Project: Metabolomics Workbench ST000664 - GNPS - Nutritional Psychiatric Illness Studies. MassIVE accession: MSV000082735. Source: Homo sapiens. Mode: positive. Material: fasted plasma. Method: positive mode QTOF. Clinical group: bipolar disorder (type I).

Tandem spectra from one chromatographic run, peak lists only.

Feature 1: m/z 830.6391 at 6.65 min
++++, over 60%: [772.5833]
++, 5 to 25%: [184.0741]
+, up to 5%: [647.4982 / 771.4901]

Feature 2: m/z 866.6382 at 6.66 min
++++, over 60%: [808.5827]
++, 5 to 25%: [184.0735 / 866.6332]

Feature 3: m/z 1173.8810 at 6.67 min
++++, over 60%: [743.5743 / 772.5871 / 784.5825 / 785.5846]
+++, 25 to 60%: [184.0747 / 731.5989 / 734.5657 / 735.5706 / 742.5701 / 758.5670 / 768.5897 / 773.5906 / 786.5952 / 796.5892 / 808.5840 / 1173.8735]
++, 5 to 25%: [732.6063 / 744.5778 / 753.5966 / 759.5789 / 764.5707 / 766.5719 / 769.6003 / 792.5856 / 794.5942 / 806.5591 / 810.6013 / 811.6055]

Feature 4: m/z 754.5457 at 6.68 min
++++, over 60%: [613.5165]
+++, 25 to 60%: [695.5148]
++, 5 to 25%: [184.0724 / 327.2883 / 570.5200 / 571.5229 / 694.5074 / 734.5657]
+, up to 5%: [611.5451]

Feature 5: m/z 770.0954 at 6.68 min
++++, over 60%: [184.0733]
++, 5 to 25%: [185.0761]
+, up to 5%: [124.9999 / 186.0789]

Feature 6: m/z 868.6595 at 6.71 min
++++, over 60%: [810.5977]
++, 5 to 25%: [184.0729 / 868.6490]

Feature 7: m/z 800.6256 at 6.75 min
++++, over 60%: [742.5737]
+++, 25 to 60%: [184.0745]
++, 5 to 25%: [185.0775]
+, up to 5%: [186.0786 / 760.5778 / 772.5894 / 773.5855]

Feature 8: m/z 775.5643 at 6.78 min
++++, over 60%: [775.5541]
++, 5 to 25%: [184.0734 / 385.2730 / 386.2764 / 390.2768 / 391.2800 / 634.5262 / 760.5805 / 761.5866 / 772.5842 / 773.5869]
+, up to 5%: [185.0770 / 186.0773 / 292.2986 / 508.2772 / 509.2834 / 731.5003 / 757.5369 / 768.5845]

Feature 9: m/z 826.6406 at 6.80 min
++++, over 60%: [768.5874]
++, 5 to 25%: [184.0733 / 826.6370]

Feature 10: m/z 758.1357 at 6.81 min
++++, over 60%: [184.0735]
+, up to 5%: [124.9993 / 185.0759]

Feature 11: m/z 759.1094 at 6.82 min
++++, over 60%: [184.0733]
++, 5 to 25%: [185.0760]
+, up to 5%: [124.9998]

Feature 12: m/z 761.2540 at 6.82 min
++++, over 60%: [184.0731]
+++, 25 to 60%: [185.0759]
++, 5 to 25%: [125.0003 / 759.1415]
+, up to 5%: [86.0979 / 496.3406 / 497.3421]

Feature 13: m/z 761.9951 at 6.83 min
++++, over 60%: [184.0733]
+++, 25 to 60%: [185.0763]
++, 5 to 25%: [125.0005 / 759.1383]
+, up to 5%: [86.0980 / 186.0778]

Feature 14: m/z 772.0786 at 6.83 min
++++, over 60%: [184.0736]
+++, 25 to 60%: [760.5829 / 761.5889]
++, 5 to 25%: [185.0764 / 599.4976 / 723.4955 / 724.4933 / 772.0766]
+, up to 5%: [124.9999 / 577.5206 / 600.5051 / 762.5896 / 766.5779]

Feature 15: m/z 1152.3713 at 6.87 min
++++, over 60%: [760.5825]
+++, 25 to 60%: [761.5862 / 782.5656 / 783.5680 / 784.5734 / 1152.3704]
++, 5 to 25%: [184.0739 / 748.5831 / 758.5533 / 762.5929 / 786.5958 / 810.5910]
+, up to 5%: [599.5082 / 723.4988 / 724.4879 / 734.5584 / 734.5862 / 749.5822 / 757.6310 / 758.5795 / 763.5934 / 772.6068 / 783.6053 / 785.5900]

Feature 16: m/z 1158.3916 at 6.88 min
++++, over 60%: [760.5829 / 761.5850]
++, 5 to 25%: [184.0731 / 762.5921]
+, up to 5%: [744.5879 / 786.6071 / 794.6025 / 795.6157 / 810.5957]

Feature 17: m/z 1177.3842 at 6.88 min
++++, over 60%: [760.5810]
+++, 25 to 60%: [761.5828 / 810.5986 / 834.5986 / 1177.3708]
++, 5 to 25%: [184.0723 / 748.5778 / 758.5756 / 762.5867 / 782.5635 / 783.5654 / 784.5760 / 786.6004 / 798.6091 / 808.5718 / 811.6010 / 812.6089 / 832.5823 / 833.5897]
+, up to 5%: [734.5707 / 749.5770 / 773.5721 / 787.6075 / 835.6140]

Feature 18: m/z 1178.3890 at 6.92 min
++++, over 60%: [760.5822 / 786.5981 / 810.5994]
++, 5 to 25%: [184.0732 / 761.5828 / 787.6010 / 811.6024 / 1178.3787]
+, up to 5%: [782.5591 / 783.5611 / 784.5826 / 788.6001 / 808.5745 / 809.5919]

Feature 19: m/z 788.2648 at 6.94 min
++++, over 60%: [184.0734]
+++, 25 to 60%: [185.0768]
++, 5 to 25%: [125.0000 / 186.0785 / 786.0753]
+, up to 5%: [86.0978 / 786.5991]

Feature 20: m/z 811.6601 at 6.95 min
++++, over 60%: [184.0735]
+++, 25 to 60%: [185.0764]
++, 5 to 25%: [125.0005 / 808.9961]
+, up to 5%: [86.0979 / 184.9627 / 524.3720 / 525.3735]

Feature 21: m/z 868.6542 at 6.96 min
++++, over 60%: [810.5995]
++, 5 to 25%: [184.0731 / 868.6521]

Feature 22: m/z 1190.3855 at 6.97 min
++++, over 60%: [786.5964 / 808.5782]
+++, 25 to 60%: [1190.3835]
++, 5 to 25%: [184.0724 / 749.5103 / 760.5878 / 774.5945 / 787.6005 / 809.5792 / 810.6002]
+, up to 5%: [625.5198 / 788.6013 / 811.6131]

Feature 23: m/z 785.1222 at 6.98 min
++++, over 60%: [184.0730]
++, 5 to 25%: [185.0764 / 760.5844 / 761.5858 / 782.5651 / 783.5695]
+, up to 5%: [124.9995 / 749.5016]

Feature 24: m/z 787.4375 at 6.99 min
++++, over 60%: [184.0732]
+++, 25 to 60%: [185.0759]
++, 5 to 25%: [125.0005 / 184.9629 / 785.0746]
+, up to 5%: [86.0980 / 184.8501 / 524.3696 / 525.3723 / 604.5374]

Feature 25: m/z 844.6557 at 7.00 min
++++, over 60%: [786.5990]
++, 5 to 25%: [184.0737 / 844.6525]

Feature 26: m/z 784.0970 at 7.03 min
++++, over 60%: [184.0732]
++, 5 to 25%: [185.0761]
+, up to 5%: [125.0000 / 760.5836 / 782.5614]

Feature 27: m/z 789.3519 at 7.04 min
++++, over 60%: [184.0738]
+++, 25 to 60%: [185.0768 / 186.0781]
++, 5 to 25%: [774.6024 / 786.5990]
+, up to 5%: [125.0002 / 187.0808 / 787.0762 / 787.6097]

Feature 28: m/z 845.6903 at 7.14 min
++++, over 60%: [787.6016]
++, 5 to 25%: [184.0735 / 786.5988]

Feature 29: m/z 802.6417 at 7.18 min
++++, over 60%: [744.5897 / 802.6318]
++, 5 to 25%: [184.0734]
+, up to 5%: [185.0767 / 774.5993 / 775.6068]

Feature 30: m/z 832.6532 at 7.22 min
++++, over 60%: [774.5993]
++, 5 to 25%: [184.0729 / 649.5162 / 773.5084]
+, up to 5%: [812.6094 / 813.6179]

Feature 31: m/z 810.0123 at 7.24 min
++++, over 60%: [184.0731]
++, 5 to 25%: [626.5193 / 750.5114]
+, up to 5%: [784.5773 / 785.6581 / 786.6110 / 787.5980 / 807.6255]

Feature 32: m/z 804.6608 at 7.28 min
++++, over 60%: [746.6041]
++, 5 to 25%: [184.0735 / 804.6514]

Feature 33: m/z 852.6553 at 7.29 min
++++, over 60%: [794.6028]
++, 5 to 25%: [184.0734 / 852.6497]

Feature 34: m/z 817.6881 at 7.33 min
++++, over 60%: [759.6355]
+++, 25 to 60%: [184.0740 / 817.6772]
++, 5 to 25%: [759.5635]
+, up to 5%: [758.5186]

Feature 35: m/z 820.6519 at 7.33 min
++++, over 60%: [762.5997]
++, 5 to 25%: [184.0741]

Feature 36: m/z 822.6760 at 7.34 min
++++, over 60%: [184.0740 / 764.6064]
++, 5 to 25%: [763.6039]
+, up to 5%: [185.0766]

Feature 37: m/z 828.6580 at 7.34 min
++++, over 60%: [770.6053]
+++, 25 to 60%: [828.6465]
++, 5 to 25%: [184.0737]

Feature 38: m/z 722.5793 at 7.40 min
++++, over 60%: [581.5406]
++, 5 to 25%: [579.5334 / 580.5374]

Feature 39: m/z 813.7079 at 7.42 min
++++, over 60%: [184.0734]
+++, 25 to 60%: [185.0766]
++, 5 to 25%: [186.0776 / 795.6622]
+, up to 5%: [124.9998 / 811.0518]

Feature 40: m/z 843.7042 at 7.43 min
++++, over 60%: [785.6508]
++, 5 to 25%: [184.0735 / 843.6967]

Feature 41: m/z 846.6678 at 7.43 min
++++, over 60%: [788.6118]
++, 5 to 25%: [184.0732 / 846.6621]

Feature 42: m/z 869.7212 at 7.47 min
++++, over 60%: [811.6648]
++, 5 to 25%: [184.0736 / 869.7151]
+, up to 5%: [811.5750]

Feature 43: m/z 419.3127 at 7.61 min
++++, over 60%: [419.3112]
++, 5 to 25%: [149.0218 / 162.9464 / 222.0209 / 250.2525 / 275.1642 / 314.9843 / 410.3091]
+, up to 5%: [71.0871 / 85.1033 / 104.1107 / 127.1505 / 136.9294 / 184.0741 / 195.0356 / 217.0168 / 222.8007 / 222.9060 / 227.1849 / 240.0316 / 293.1678 / 314.9990 / 315.0153 / 345.2121 / 346.2135 / 358.9622 / 361.2433 / 404.3187]

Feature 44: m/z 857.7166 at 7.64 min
++++, over 60%: [799.6630]
++, 5 to 25%: [184.0737 / 857.7039]
+, up to 5%: [798.6362]

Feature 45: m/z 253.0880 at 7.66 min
++++, over 60%: [116.9686 / 195.0364]
+++, 25 to 60%: [59.0631]
++, 5 to 25%: [134.9795 / 253.0893]
+, up to 5%: [88.9378 / 114.9534 / 152.9893]

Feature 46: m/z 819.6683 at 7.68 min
++++, over 60%: [761.5866]
++, 5 to 25%: [184.0737 / 640.6235 / 760.5845 / 802.6814]
+, up to 5%: [185.0757 / 622.6129 / 760.5257]

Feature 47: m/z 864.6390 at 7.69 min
++++, over 60%: [864.6450]
++, 5 to 25%: [184.0733 / 806.5653]
+, up to 5%: [782.5621 / 806.6303 / 806.6932 / 821.6450]

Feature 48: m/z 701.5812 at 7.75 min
++++, over 60%: [701.5811]
++, 5 to 25%: [59.0630 / 184.0772]
+, up to 5%: [184.0659 / 684.5602]

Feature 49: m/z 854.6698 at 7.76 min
++++, over 60%: [796.6151]
+++, 25 to 60%: [854.6620]
++, 5 to 25%: [184.0737]

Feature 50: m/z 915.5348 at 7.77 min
++++, over 60%: [721.5031]
+++, 25 to 60%: [253.0880]
++, 5 to 25%: [195.0379 / 857.4878]
+, up to 5%: [59.0649 / 857.4649 / 857.6259 / 857.6407]

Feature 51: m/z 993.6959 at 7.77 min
++++, over 60%: [799.6650]
++, 5 to 25%: [184.0731]
+, up to 5%: [933.6302]
